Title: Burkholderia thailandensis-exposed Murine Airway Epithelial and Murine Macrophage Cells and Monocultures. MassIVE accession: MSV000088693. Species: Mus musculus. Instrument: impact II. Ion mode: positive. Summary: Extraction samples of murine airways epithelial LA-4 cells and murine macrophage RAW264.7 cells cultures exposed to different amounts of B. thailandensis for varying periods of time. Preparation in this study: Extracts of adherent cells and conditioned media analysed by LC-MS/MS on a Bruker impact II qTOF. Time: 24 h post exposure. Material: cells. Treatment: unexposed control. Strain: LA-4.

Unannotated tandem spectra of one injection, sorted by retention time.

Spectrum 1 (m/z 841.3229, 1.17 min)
big peaks, 33-100% at m/z 841.324.
mid-size peaks, 8-33% at m/z 533.207 763.344.
small peaks, 0-8% at m/z 253.130.

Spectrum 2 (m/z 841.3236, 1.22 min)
big peaks, 33-100% at m/z 841.325.
mid-size peaks, 8-33% at m/z 533.207 763.349.
small peaks, 0-8% at m/z 253.132.

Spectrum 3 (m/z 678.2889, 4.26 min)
big peaks, 33-100% at m/z 147.091 678.290.
mid-size peaks, 8-33% at m/z 359.100.
small peaks, 0-8% at m/z 456.725.

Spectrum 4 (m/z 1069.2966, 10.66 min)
big peaks, 33-100% at m/z 86.096 120.080 136.076 173.128 216.099 259.093 312.119 441.161.

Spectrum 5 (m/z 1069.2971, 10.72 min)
big peaks, 33-100% at m/z 120.080 201.122 216.098 259.094 288.154 312.120 441.163.
mid-size peaks, 8-33% at m/z 84.044.

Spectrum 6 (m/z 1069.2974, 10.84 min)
big peaks, 33-100% at m/z 72.080 86.096 120.080 129.101 173.128 201.123 216.098 241.081 288.156 312.119.

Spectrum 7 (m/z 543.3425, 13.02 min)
big peaks, 33-100% at m/z 104.106 487.280 543.344.
mid-size peaks, 8-33% at m/z 146.981.
small peaks, 0-8% at m/z 184.072.

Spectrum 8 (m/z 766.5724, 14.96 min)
big peaks, 33-100% at m/z 184.073.
mid-size peaks, 8-33% at m/z 766.574.
small peaks, 0-8% at m/z 86.096.

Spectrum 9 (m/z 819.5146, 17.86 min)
big peaks, 33-100% at m/z 184.073 429.240.
small peaks, 0-8% at m/z 86.096.

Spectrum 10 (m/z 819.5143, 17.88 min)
big peaks, 33-100% at m/z 184.073 429.240.
small peaks, 0-8% at m/z 86.096.

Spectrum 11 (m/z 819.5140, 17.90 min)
big peaks, 33-100% at m/z 184.073 429.240.
small peaks, 0-8% at m/z 86.096.

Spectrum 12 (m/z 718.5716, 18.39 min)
big peaks, 33-100% at m/z 184.073.
mid-size peaks, 8-33% at m/z 718.573.
small peaks, 0-8% at m/z 86.097.

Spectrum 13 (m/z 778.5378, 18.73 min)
big peaks, 33-100% at m/z 184.073.
mid-size peaks, 8-33% at m/z 86.096 778.540.
small peaks, 0-8% at m/z 97.101.

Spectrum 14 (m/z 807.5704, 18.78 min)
big peaks, 33-100% at m/z 184.073.
small peaks, 0-8% at m/z 625.519 749.510.

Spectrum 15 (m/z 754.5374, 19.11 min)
big peaks, 33-100% at m/z 184.073.
mid-size peaks, 8-33% at m/z 86.096 754.536.
small peaks, 0-8% at m/z 551.505.

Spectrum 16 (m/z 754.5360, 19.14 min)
big peaks, 33-100% at m/z 184.073.
mid-size peaks, 8-33% at m/z 86.096 754.536.
small peaks, 0-8% at m/z 551.503.

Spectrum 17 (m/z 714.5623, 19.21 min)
big peaks, 33-100% at m/z 184.073.
mid-size peaks, 8-33% at m/z 703.573.
small peaks, 0-8% at m/z 86.096.

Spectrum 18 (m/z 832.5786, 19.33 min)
big peaks, 33-100% at m/z 184.073.
mid-size peaks, 8-33% at m/z 830.567 832.578.
small peaks, 0-8% at m/z 86.096.

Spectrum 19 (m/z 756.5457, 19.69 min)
big peaks, 33-100% at m/z 184.073.
mid-size peaks, 8-33% at m/z 756.548.
small peaks, 0-8% at m/z 86.096 754.540.

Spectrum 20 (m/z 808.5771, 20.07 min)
big peaks, 33-100% at m/z 184.073.
mid-size peaks, 8-33% at m/z 86.096 808.580.
small peaks, 0-8% at m/z 806.570.

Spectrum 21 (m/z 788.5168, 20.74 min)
big peaks, 33-100% at m/z 184.072.
mid-size peaks, 8-33% at m/z 786.597 788.517.
small peaks, 0-8% at m/z 120.965.

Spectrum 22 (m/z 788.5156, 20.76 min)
big peaks, 33-100% at m/z 184.073.
mid-size peaks, 8-33% at m/z 786.598 788.519.
small peaks, 0-8% at m/z 120.966.

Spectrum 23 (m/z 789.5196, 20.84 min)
big peaks, 33-100% at m/z 184.072.
mid-size peaks, 8-33% at m/z 120.965 786.595.
small peaks, 0-8% at m/z 86.095.

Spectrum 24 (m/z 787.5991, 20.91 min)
big peaks, 33-100% at m/z 184.072.
small peaks, 0-8% at m/z 120.965 784.574.

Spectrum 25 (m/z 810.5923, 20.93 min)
big peaks, 33-100% at m/z 184.073.
mid-size peaks, 8-33% at m/z 86.096 808.581 810.595.

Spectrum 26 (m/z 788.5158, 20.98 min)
big peaks, 33-100% at m/z 184.072.
mid-size peaks, 8-33% at m/z 786.598 788.516.
small peaks, 0-8% at m/z 120.966.

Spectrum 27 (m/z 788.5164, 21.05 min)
big peaks, 33-100% at m/z 184.073.
mid-size peaks, 8-33% at m/z 786.600 788.519.
small peaks, 0-8% at m/z 120.965.

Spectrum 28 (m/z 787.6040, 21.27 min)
big peaks, 33-100% at m/z 184.073.
small peaks, 0-8% at m/z 120.965 647.504.

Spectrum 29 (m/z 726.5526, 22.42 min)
big peaks, 33-100% at m/z 685.433.
mid-size peaks, 8-33% at m/z 184.072 361.273 542.489.
small peaks, 0-8% at m/z 86.096 95.084 364.259.

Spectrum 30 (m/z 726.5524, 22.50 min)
big peaks, 33-100% at m/z 685.432.
mid-size peaks, 8-33% at m/z 86.096 184.073 361.272 542.490.
small peaks, 0-8% at m/z 93.069.

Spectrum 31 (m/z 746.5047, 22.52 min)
big peaks, 33-100% at m/z 184.072.
mid-size peaks, 8-33% at m/z 120.965 746.506.
small peaks, 0-8% at m/z 86.095 95.085 107.085 279.267.

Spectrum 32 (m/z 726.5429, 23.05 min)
big peaks, 33-100% at m/z 184.073.
mid-size peaks, 8-33% at m/z 86.096 146.981.
small peaks, 0-8% at m/z 71.085 95.085 105.069 125.000 361.274 542.491 726.549.
